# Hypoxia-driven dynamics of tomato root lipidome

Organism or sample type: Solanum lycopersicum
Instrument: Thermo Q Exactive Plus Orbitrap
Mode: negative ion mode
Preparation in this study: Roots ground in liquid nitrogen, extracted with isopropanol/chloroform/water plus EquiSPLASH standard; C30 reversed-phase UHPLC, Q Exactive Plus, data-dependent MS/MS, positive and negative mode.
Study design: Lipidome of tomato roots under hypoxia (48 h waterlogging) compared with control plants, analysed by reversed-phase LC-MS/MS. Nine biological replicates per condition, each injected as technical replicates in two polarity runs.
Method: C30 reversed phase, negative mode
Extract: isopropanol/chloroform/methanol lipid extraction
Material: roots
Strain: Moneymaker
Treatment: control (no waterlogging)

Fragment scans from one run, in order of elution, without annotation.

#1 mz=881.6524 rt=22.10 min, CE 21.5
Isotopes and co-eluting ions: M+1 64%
Ion m/z & Relative \\
71.0300 & 100 \\
76.0684 & 21 \\
104.0971 & 18 \\
108.0725 & 18 \\
317.9869 & 21 \\
718.7343 & 22 \\
722.8204 & 28 \\

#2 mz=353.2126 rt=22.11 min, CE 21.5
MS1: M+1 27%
Ion m/z & Relative \\
59.8630 & 2 \\
63.1108 & 2 \\
70.8455 & 4 \\
70.8496 & 11 \\
88.1385 & 3 \\
96.3829 & 2 \\
98.7312 & 2 \\
167.5177 & 3 \\
327.7455 & 2 \\
353.2125 & 100 \\

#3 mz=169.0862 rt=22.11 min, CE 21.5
Ion m/z & Relative \\
75.9788 & 5 \\
97.0644 & 8 \\
122.9692 & 6 \\
125.0593 & 12 \\
125.0961 & 100 \\
169.0860 & 30 \\

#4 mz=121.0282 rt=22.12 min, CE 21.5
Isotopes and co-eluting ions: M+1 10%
Ion m/z & Relative \\
70.1294 & 6 \\
70.1336 & 26 \\
107.7459 & 3 \\
111.2026 & 4 \\
121.0282 & 100 \\

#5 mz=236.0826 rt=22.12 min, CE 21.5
Ion m/z & Relative \\
91.9300 & 25 \\
103.9187 & 26 \\
107.9253 & 9 \\
133.9769 & 8 \\
145.9293 & 8 \\
174.0085 & 29 \\
176.0242 & 78 \\
178.0400 & 100 \\
204.9387 & 8 \\
236.0829 & 20 \\

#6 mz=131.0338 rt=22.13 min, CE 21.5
Ion m/z & Relative \\
70.8886 & 5 \\
70.9446 & 23 \\
85.0644 & 9 \\
87.0438 & 35 \\
95.9520 & 5 \\
98.9378 & 8 \\
99.9242 & 29 \\
113.0234 & 10 \\
113.9249 & 100 \\
131.0336 & 20 \\

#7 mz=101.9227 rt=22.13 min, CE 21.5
Ion m/z & Relative \\
99.9244 & 100 \\
101.9227 & 88 \\

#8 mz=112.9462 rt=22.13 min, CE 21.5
Ion m/z & Relative \\
68.9943 & 100 \\

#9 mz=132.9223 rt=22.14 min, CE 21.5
Ion m/z & Relative \\
100.9323 & 9 \\
115.9194 & 100 \\
116.9196 & 5 \\
132.9223 & 19 \\

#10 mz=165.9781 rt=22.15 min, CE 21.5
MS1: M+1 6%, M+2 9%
Ion m/z & Relative \\
57.9745 & 1 \\
134.0057 & 1 \\
165.9781 & 100 \\

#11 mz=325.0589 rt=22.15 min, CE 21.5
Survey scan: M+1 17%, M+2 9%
Ion m/z & Relative \\
161.0168 & 1 \\
162.0247 & 28 \\
163.0325 & 15 \\
325.0588 & 100 \\

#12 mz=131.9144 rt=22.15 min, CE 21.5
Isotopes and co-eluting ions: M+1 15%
Ion m/z & Relative \\
99.9242 & 6 \\
100.9322 & 7 \\
115.9194 & 100 \\

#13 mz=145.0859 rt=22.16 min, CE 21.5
Ion m/z & Relative \\
83.0488 & 6 \\
99.9243 & 5 \\
100.9322 & 60 \\
101.0594 & 5 \\
101.9324 & 5 \\
115.9194 & 100 \\
116.9195 & 12 \\

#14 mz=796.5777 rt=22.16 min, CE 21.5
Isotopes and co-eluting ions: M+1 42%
Ion m/z & Relative \\
100.9322 & 11 \\
112.9840 & 5 \\
115.9193 & 39 \\
158.9745 & 100 \\
545.2253 & 4 \\
599.5977 & 4 \\
731.0203 & 4 \\

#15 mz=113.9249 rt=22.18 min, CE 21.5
Ion m/z & Relative \\
68.9943 & 66 \\
69.9976 & 61 \\
97.9299 & 14 \\
113.9250 & 100 \\

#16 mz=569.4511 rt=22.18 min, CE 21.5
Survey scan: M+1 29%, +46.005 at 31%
Ion m/z & Relative \\
53.9209 & 1 \\
58.0291 & 1 \\
61.9068 & 1 \\
78.9055 & 1 \\
82.0796 & 1 \\
97.1331 & 1 \\
100.0991 & 1 \\
147.0557 & 2 \\
163.0327 & 17 \\
170.0656 & 1 \\
541.4578 & 8 \\
569.4509 & 100 \\

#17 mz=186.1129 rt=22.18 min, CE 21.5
Ion m/z & Relative \\
99.9240 & 3 \\
125.0958 & 55 \\
139.8886 & 6 \\
141.9042 & 3 \\
142.0941 & 4 \\
142.8969 & 8 \\
158.8924 & 16 \\
186.1128 & 100 \\

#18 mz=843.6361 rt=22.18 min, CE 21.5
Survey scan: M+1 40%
Ion m/z & Relative \\
132.8360 & 88 \\
158.9746 & 100 \\
269.7319 & 72 \\
515.8691 & 70 \\
572.9059 & 72 \\

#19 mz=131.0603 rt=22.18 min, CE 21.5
Ion m/z & Relative \\
70.0273 & 30 \\
70.0315 & 5 \\
85.0644 & 5 \\
85.1004 & 3 \\
87.0438 & 22 \\
99.9242 & 13 \\
113.9250 & 51 \\
131.0604 & 100 \\

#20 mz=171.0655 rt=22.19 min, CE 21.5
Ion m/z & Relative \\
88.0837 & 12 \\
127.0754 & 100 \\
127.1116 & 19 \\
131.8650 & 11 \\
135.8266 & 10 \\
171.0658 & 51 \\

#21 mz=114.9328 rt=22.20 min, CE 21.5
Ion m/z & Relative \\
68.9943 & 22 \\
97.9300 & 11 \\
99.9244 & 56 \\
114.9328 & 100 \\

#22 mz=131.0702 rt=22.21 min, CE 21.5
Ion m/z & Relative \\
59.0125 & 7 \\
82.9695 & 6 \\
85.0643 & 13 \\
87.0439 & 35 \\
99.9243 & 34 \\
113.9250 & 100 \\
115.9318 & 8 \\
131.0702 & 33 \\

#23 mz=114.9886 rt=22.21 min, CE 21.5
Ion m/z & Relative \\
68.9943 & 26 \\
71.0087 & 8 \\
97.9300 & 13 \\
99.9244 & 100 \\

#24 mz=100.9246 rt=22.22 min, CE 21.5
Ion m/z & Relative \\
99.9244 & 35 \\
100.8981 & 1 \\
100.9246 & 33 \\
100.9322 & 100 \\
100.9660 & 1 \\

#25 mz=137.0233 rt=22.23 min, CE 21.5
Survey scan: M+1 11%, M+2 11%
Ion m/z & Relative \\
93.0332 & 100 \\
102.9015 & 8 \\
108.0200 & 14 \\
127.9590 & 7 \\
137.0232 & 88 \\

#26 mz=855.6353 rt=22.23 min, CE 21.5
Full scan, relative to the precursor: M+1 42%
Ion m/z & Relative \\
163.0326 & 31 \\
177.1317 & 18 \\
203.2181 & 19 \\
279.2317 & 28 \\
855.6263 & 100 \\

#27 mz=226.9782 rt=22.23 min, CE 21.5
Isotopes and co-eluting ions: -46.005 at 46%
Ion m/z & Relative \\
68.0581 & 4 \\
68.9941 & 10 \\
112.9842 & 100 \\
115.9196 & 7 \\
158.9738 & 14 \\
209.1161 & 5 \\

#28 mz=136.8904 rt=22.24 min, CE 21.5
Ion m/z & Relative \\
87.9855 & 3 \\
93.0331 & 47 \\
136.8905 & 100 \\

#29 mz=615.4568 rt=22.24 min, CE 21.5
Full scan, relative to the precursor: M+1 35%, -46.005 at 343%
Ion m/z & Relative \\
58.9983 & 18 \\
71.0105 & 64 \\
71.0147 & 46 \\
93.9229 & 19 \\
308.3827 & 19 \\
358.2254 & 20 \\
569.4514 & 100 \\

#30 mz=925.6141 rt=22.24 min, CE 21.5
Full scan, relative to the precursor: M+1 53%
Ion m/z & Relative \\
163.0327 & 14 \\
879.6088 & 100 \\

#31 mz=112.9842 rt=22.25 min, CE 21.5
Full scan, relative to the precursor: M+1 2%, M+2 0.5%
Ion m/z & Relative \\
68.9943 & 100 \\
112.9843 & 10 \\

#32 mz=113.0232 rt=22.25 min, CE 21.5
Ion m/z & Relative \\
68.9943 & 100 \\

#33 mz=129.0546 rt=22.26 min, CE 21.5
Ion m/z & Relative \\
84.9372 & 36 \\
85.0280 & 81 \\
99.9242 & 100 \\
101.0229 & 51 \\
104.9082 & 32 \\
129.0544 & 38 \\

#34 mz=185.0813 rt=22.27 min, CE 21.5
Ion m/z & Relative \\
97.0645 & 8 \\
116.9273 & 8 \\
123.0803 & 8 \\
125.0960 & 23 \\
138.8894 & 10 \\
140.8988 & 61 \\
141.0909 & 52 \\
141.9036 & 8 \\
156.8938 & 100 \\
185.0815 & 43 \\

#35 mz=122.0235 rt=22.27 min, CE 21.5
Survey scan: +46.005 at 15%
Ion m/z & Relative \\
94.0284 & 40 \\
95.0128 & 12 \\
122.0233 & 100 \\

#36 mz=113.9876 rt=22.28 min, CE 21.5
Ion m/z & Relative \\
59.0487 & 4 \\
68.9943 & 100 \\
69.9976 & 97 \\
97.9299 & 23 \\
113.9877 & 19 \\

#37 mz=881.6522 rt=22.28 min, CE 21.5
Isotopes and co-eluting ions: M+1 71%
Ion m/z & Relative \\
104.0900 & 71 \\
159.1263 & 64 \\
163.0324 & 100 \\

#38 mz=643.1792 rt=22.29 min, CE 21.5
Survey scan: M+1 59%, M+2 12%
Ion m/z & Relative \\
100.9322 & 16 \\
115.9193 & 56 \\
158.9745 & 100 \\

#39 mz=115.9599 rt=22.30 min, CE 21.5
Ion m/z & Relative \\
99.9244 & 100 \\

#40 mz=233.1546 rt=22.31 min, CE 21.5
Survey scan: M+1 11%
Ion m/z & Relative \\
83.0489 & 1 \\
102.0302 & 1 \\
143.9523 & 1 \\
188.9414 & 3 \\
201.9407 & 1 \\
233.1542 & 100 \\
